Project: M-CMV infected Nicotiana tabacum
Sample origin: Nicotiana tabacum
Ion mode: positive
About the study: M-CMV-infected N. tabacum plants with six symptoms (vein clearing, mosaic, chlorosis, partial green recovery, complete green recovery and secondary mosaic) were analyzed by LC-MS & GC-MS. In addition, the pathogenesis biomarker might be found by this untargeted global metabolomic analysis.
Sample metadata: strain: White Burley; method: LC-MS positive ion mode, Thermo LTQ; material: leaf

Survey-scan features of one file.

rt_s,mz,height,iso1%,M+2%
229,321.2,5.8e4,24,-
230,150.0,7.1e5,-,-
230,151.1,1.8e5,-,-
230,182.0,9.9e4,-,-
231,180.1,2.6e5,-,-
232,95.7,1.6e5,-,-
232,254.1,9.8e4,16,-
233,821.2,6.3e4,47,-
234,457.2,4.3e5,24,7
234,479.3,2.1e5,26,7
235,473.9,1.5e5,22,-
235,373.2,2.2e5,24,7
235,395.3,2.0e5,22,-
235,194.2,2.2e5,-,-
235,171.1,8.3e4,-,-
236,228.0,1.0e5,17,-
236,319.2,6.0e4,-,-
238,206.1,4.6e5,11,6
238,211.1,1.5e5,-,-
238,189.0,6.2e4,-,-
239,195.9,9.1e4,-,-
240,301.2,2.0e5,-,-
240,302.2,1.2e5,-,-
240,300.3,1.2e5,-,-
240,325.3,1.0e5,33,8
240,626.2,8.7e4,53,-
240,324.3,1.6e5,-,-
240,625.1,8.8e4,-,-
240,319.1,8.7e4,-,-
240,195.2,1.0e5,-,-
241,96.1,3.2e5,-,-
241,190.1,5.9e4,-,-
242,282.1,1.2e5,13,7
244,459.2,9.4e4,27,-
244,481.4,6.1e4,27,-
244,823.3,1.8e5,47,14
247,181.1,2.2e5,-,-
247,821.2,2.7e5,48,29
247,843.5,8.9e4,46,-
250,278.3,5.7e6,25,3
